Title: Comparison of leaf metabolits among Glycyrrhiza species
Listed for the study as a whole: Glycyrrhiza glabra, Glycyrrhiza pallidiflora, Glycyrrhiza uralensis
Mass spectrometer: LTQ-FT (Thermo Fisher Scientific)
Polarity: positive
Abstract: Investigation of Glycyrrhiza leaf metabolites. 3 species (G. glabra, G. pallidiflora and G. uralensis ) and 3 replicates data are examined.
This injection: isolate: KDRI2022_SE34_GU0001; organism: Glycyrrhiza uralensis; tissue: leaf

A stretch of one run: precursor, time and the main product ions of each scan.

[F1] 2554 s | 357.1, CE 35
179.1:100 231.1:5 283.1:10 301.0:11 339.1:5

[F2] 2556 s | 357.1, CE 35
179.1:100 231.2:4 283.1:9 301.1:12 339.2:4

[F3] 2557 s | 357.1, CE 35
179.0:100 231.1:5 283.2:10 301.0:10 339.1:7

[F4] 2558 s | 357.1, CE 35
179.0:100 231.2:5 283.1:9 301.1:11 339.1:5

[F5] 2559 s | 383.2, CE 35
137.2:3 247.1:3 257.1:5 259.1:22 271.2:11 315.2:8 327.2:100

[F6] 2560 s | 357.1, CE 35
179.1:100 231.1:4 283.1:10 301.0:11 339.2:5

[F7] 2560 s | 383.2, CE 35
137.1:3 247.2:3 257.1:6 259.1:23 271.2:10 315.2:8 327.2:100

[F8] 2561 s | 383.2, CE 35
137.1:3 247.2:3 257.2:5 259.1:21 271.2:10 315.2:8 327.2:100

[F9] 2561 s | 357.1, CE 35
179.1:100 231.1:5 283.1:9 301.1:11 339.1:5

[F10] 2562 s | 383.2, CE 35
137.1:3 247.2:3 257.1:5 259.1:21 271.1:10 315.2:8 327.2:100

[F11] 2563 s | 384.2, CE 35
137.1:3 248.3:3 258.1:2 259.1:6 260.1:10 271.1:5 272.1:8 315.2:3 316.3:7 327.3:25 328.2:100

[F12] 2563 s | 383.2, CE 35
137.1:3 247.1:3 257.2:5 259.1:20 271.2:9 315.2:8 327.2:100

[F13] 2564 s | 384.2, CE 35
137.1:3 248.3:3 259.2:6 260.2:9 271.1:4 272.2:8 316.2:7 327.2:21 328.1:100

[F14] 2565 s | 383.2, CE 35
137.1:3 247.2:3 257.1:4 259.1:18 271.2:9 315.1:8 327.2:100

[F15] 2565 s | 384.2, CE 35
137.1:3 248.2:3 258.2:3 259.2:5 260.1:9 271.1:4 272.1:8 315.2:2 316.2:7 327.3:26 328.2:100

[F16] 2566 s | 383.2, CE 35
137.1:3 247.2:3 257.1:5 259.1:21 271.1:10 315.2:8 327.2:100

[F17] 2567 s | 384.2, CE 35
137.1:3 248.2:4 258.1:2 259.1:6 260.1:10 271.1:4 272.2:9 316.3:8 327.3:29 328.2:100

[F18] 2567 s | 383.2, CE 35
137.1:3 247.3:3 257.1:4 259.2:18 271.2:9 315.2:9 327.2:100

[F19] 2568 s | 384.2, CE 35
137.1:3 248.3:4 258.1:2 259.1:5 260.2:9 271.1:4 272.1:8 315.3:2 316.3:6 327.3:29 328.2:100

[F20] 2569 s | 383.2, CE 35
137.1:3 247.2:3 257.1:4 259.1:17 271.1:9 315.2:8 327.2:100

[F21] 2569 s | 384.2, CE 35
137.1:3 248.2:4 258.1:2 259.2:4 260.2:6 271.1:3 272.2:7 315.3:2 316.2:6 327.2:20 328.2:100

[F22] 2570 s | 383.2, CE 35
137.1:3 247.2:4 257.1:4 259.1:14 271.1:7 315.2:7 327.2:100

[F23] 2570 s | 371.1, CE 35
303.1:100 315.1:54

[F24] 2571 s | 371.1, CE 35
303.1:100 315.1:55

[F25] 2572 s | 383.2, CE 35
137.1:3 247.2:4 257.1:3 259.1:11 271.1:6 315.2:6 327.2:100

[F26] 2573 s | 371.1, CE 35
303.1:100 315.1:54

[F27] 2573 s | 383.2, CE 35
137.1:3 247.2:4 257.1:3 259.2:10 271.1:5 315.2:7 327.2:100

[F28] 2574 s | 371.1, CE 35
303.1:100 315.1:50

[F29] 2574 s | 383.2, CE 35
137.2:3 247.1:4 257.1:3 259.1:8 271.1:5 315.2:6 327.2:100

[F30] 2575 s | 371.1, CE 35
303.1:100 315.1:53

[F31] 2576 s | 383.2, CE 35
137.1:3 247.2:4 257.1:3 259.1:7 271.1:5 315.3:6 327.2:100

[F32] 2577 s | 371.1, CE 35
303.1:100 315.1:51

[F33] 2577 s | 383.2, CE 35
137.1:4 247.2:4 257.1:3 259.2:8 271.1:5 315.2:6 327.2:100

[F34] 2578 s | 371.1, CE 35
303.1:100 315.1:52

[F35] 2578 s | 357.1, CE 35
179.1:3 301.1:100

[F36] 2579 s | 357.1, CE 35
301.1:100

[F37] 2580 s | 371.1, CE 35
303.1:100 315.1:53

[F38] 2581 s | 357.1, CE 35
301.1:100

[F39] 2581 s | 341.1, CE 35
147.1:2 165.1:8 221.1:4 285.1:100

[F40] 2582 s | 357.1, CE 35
301.1:100

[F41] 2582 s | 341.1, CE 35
147.1:2 165.1:8 221.2:4 285.1:100

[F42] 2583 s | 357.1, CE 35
301.1:100

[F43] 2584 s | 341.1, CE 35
147.0:2 165.0:8 221.2:4 285.1:100

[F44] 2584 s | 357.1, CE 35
301.0:100

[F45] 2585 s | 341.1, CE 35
147.1:2 165.0:8 221.2:4 285.1:100

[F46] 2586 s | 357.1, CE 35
301.1:100

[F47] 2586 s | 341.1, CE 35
147.0:2 165.0:8 221.2:4 285.1:100

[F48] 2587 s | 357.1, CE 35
301.1:100

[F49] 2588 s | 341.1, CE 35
147.1:2 165.1:8 221.2:4 285.1:100

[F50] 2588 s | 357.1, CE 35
301.1:100

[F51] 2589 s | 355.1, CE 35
299.1:100
